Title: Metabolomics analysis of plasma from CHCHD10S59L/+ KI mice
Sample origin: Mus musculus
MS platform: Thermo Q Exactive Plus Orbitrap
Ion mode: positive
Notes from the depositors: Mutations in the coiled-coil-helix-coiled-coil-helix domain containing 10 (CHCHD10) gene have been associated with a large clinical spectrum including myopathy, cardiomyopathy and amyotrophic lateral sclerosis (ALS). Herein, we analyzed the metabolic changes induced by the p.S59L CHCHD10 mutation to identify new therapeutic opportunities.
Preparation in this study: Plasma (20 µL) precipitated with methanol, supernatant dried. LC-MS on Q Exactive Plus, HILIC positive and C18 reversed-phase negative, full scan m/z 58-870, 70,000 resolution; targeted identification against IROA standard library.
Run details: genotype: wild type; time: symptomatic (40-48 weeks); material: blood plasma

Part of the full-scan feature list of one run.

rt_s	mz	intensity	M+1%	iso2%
1019	61.041	5.1e5	-	-
1020	175.145	4.4e5	10	-
1027	60.045	5.0e5	-	-
1029	70.066	3.3e5	-	-
1030	184.074	1.3e6	-	-
1031	100.076	2.9e5	-	-
1032	60.045	4.5e5	-	-
1033	100.076	3.1e5	-	-
1033	70.066	3.2e5	-	-
1037	70.066	3.1e5	-	-
1040	100.076	2.8e5	-	-
1041	368.233	3.1e5	13	-
1044	74.061	4.1e5	-	-
1046	490.819	1.8e6	22	30
1046	453.786	1.4e6	-	-
1046	467.803	5.0e5	15	86
1046	570.714	3.3e5	-	-
1046	484.829	3.2e5	-	-
1046	449.791	3.0e5	-	-
1047	470.813	1.5e6	11	-
1047	488.824	9.8e5	18	-
1047	489.807	5.9e5	-	-
1047	299.890	5.1e5	-	-
1047	507.846	3.6e5	18	-
1047	451.790	2.4e5	-	-
1047	512.823	7.5e5	-	-
1047	508.829	5.5e5	22	31
1047	181.989	4.3e5	-	-
1047	69.046	3.4e5	-	-
1047	170.118	2.9e5	-	-
1047	59.061	2.5e5	-	-
1050	104.108	1.5e6	7	-
1050	223.989	1.2e6	-	-
1050	162.113	8.9e5	9	-
1050	158.962	8.6e5	-	-
1050	169.978	6.5e5	-	-
1050	116.082	5.3e5	-	-
1050	129.066	4.2e5	-	-
1050	158.118	3.7e5	-	-
1050	114.067	3.4e5	-	-
1050	71.061	3.3e5	-	-
1050	291.013	3.1e5	-	-
1050	201.009	2.7e5	-	-
1050	97.040	2.4e5	-	-
1050	81.045	2.3e5	-	-
1050	470.813	1.5e6	12	-
1050	453.786	1.2e6	-	-
1050	128.951	1.2e6	-	-
1050	186.957	1.1e6	-	-
1050	113.964	8.0e5	-	-
1050	258.111	7.5e5	7	-
1050	116.972	7.4e5	-	-
1050	144.102	7.3e5	8	-
1050	299.890	7.0e5	-	-
1050	301.889	6.6e5	-	-
1050	280.868	6.2e5	-	-
1050	306.893	5.8e5	-	-
1050	200.973	5.6e5	-	-
1050	469.802	3.6e5	-	-
1050	118.968	3.3e5	-	-
1050	570.714	3.2e5	-	-
1050	275.890	3.1e5	-	-
1050	182.962	3.0e5	-	-
1050	468.818	2.9e5	-	-
1050	140.952	2.7e5	-	-
1050	130.967	2.4e5	-	-
1050	138.055	2.4e5	-	-
1053	494.813	1.4e6	15	4
1053	471.797	1.3e6	11	-
1053	470.813	1.2e6	15	-
1053	186.957	1.1e6	-	-
1053	143.959	8.3e5	-	-
1053	158.962	8.1e5	-	-
1053	488.824	7.9e5	14	-
1053	140.996	7.5e5	-	-
1053	453.786	7.4e5	-	-
1053	141.984	7.1e5	5	-
1053	512.823	5.5e5	-	-
1053	199.988	4.6e5	-	-
1053	161.970	4.6e5	-	-
1053	301.889	4.6e5	-	-
1053	306.893	4.5e5	-	-
1053	226.013	4.2e5	-	-
1053	299.890	4.1e5	18	-
1053	227.983	3.8e5	-	-
1053	145.955	3.4e5	-	-
1053	280.868	3.3e5	-	-
1053	492.818	3.2e5	31	-
1053	201.009	2.8e5	-	-
1053	142.991	2.5e5	-	-
1053	489.807	4.6e5	-	-
1053	469.801	3.0e5	-	-
1054	361.224	5.3e5	36	-
1055	116.972	7.8e5	-	-
1055	118.968	3.2e5	-	-
1055	98.962	2.9e5	-	-
1056	72.082	3.8e5	-	-
1060	125.987	4.3e5	-	-
1060	195.088	1.4e6	6	4
1060	144.982	9.3e5	4	43
1060	116.108	3.2e5	-	-
1061	241.130	4.5e5	13	-
1065	74.061	3.1e5	-	-
1065	246.182	2.5e5	13	-
1068	74.061	3.5e5	-	-
1069	74.061	3.3e5	-	-
1070	102.092	3.5e5	-	-
1070	315.635	2.7e5	32	-
1070	74.061	3.4e5	-	-
1070	143.997	2.8e5	-	-
1071	146.165	2.5e5	-	-
1071	104.071	2.6e5	-	-
1071	125.987	8.0e5	4	-
1072	84.960	5.4e5	-	-
1072	167.013	8.5e5	-	-
1072	355.012	3.2e5	-	-
1073	74.061	3.8e5	-	-
1073	73.029	2.3e5	-	-
1073	88.040	2.4e5	-	-
1074	83.061	3.7e5	-	-
1075	242.114	7.2e5	10	-
1075	113.964	3.7e5	-	-
1075	102.092	3.9e5	-	-
1076	222.113	2.3e5	-	-
1078	119.090	8.6e5	8	-
1078	72.082	2.9e5	-	-
1078	73.029	2.3e5	-	-
1078	177.087	1.4e6	-	-
1078	74.061	4.4e5	-	-
1079	84.045	2.7e5	-	-
1080	88.040	3.3e5	-	-
1080	74.061	5.4e5	-	-
1080	60.045	4.7e5	-	-
1081	154.990	3.2e5	-	-
1081	140.962	3.2e5	-	-
1082	181.989	3.5e5	-	-
1082	74.061	5.0e5	-	-
1082	132.066	4.4e5	-	-
1082	113.964	6.3e5	-	-
1082	60.045	5.5e5	-	-
1083	104.071	3.4e5	-	-
1083	114.092	6.8e5	-	-
1083	73.029	2.8e5	-	-
1085	74.061	5.0e5	-	-
1085	88.040	4.1e5	-	-
1085	302.020	2.4e5	-	-
1085	346.010	1.7e6	-	-
1085	102.056	4.4e5	-	-
1085	134.045	3.5e5	-	-
1085	73.029	2.3e5	-	-
1086	178.123	2.6e5	-	-
1087	73.029	3.0e5	-	-
1088	205.082	2.5e5	-	-
1088	114.055	4.3e5	-	-
1089	73.029	2.6e5	-	-
1090	60.045	5.9e5	-	-
1090	73.029	2.5e5	-	-
1091	263.088	2.4e5	-	-
1091	74.061	5.7e5	-	-
1092	347.018	2.4e5	-	-
1093	293.099	1.8e6	-	-
1093	88.040	4.0e5	-	-
1093	73.029	2.7e5	-	-
1094	74.061	5.5e5	-	-
1094	225.132	2.7e5	-	-
1096	151.626	4.7e5	15	-
1096	74.061	5.6e5	-	-
1096	73.029	2.9e5	-	-
1098	73.029	2.4e5	-	-
1099	132.066	4.9e5	-	-
1099	114.055	4.1e5	-	-
1099	74.061	4.8e5	-	-
1100	73.029	2.6e5	-	-
1101	73.029	2.7e5	-	-
1103	74.061	5.2e5	-	-
1103	122.060	3.0e5	-	-
1105	73.029	2.7e5	-	-
1106	74.061	5.4e5	-	-
1106	132.066	5.3e5	8	-
1107	73.029	2.9e5	-	-
1108	74.061	5.2e5	-	-
1108	73.029	3.0e5	-	-
1109	303.885	2.4e5	-	-
1110	74.061	5.3e5	-	-
1111	60.045	4.9e5	-	-
1111	485.813	2.5e5	-	-
1113	178.123	2.7e5	-	-
1115	74.061	5.6e5	-	-
1115	104.071	3.6e5	-	-
1117	122.060	4.4e5	-	-
1117	150.092	2.3e5	-	-
1117	73.029	3.3e5	-	-
1118	74.061	5.8e5	-	-
1120	84.045	4.5e5	-	-
1121	74.061	5.7e5	-	-
1122	73.029	3.0e5	-	-
1124	74.061	5.8e5	-	-
1126	74.061	6.0e5	-	-
1127	178.123	2.5e5	-	-
1127	73.029	3.0e5	-	-
1129	485.813	2.4e5	16	-
1129	74.061	6.3e5	5	-
1131	74.061	6.1e5	-	-
1132	73.029	3.2e5	-	-
1132	102.056	4.1e5	-	-
1132	119.090	3.7e5	-	-
1132	74.061	5.7e5	-	-
1134	74.061	6.3e5	-	-
1134	104.071	4.3e5	-	-
1134	73.029	3.3e5	-	-
1136	84.045	4.7e5	-	-
1136	73.029	3.1e5	-	-
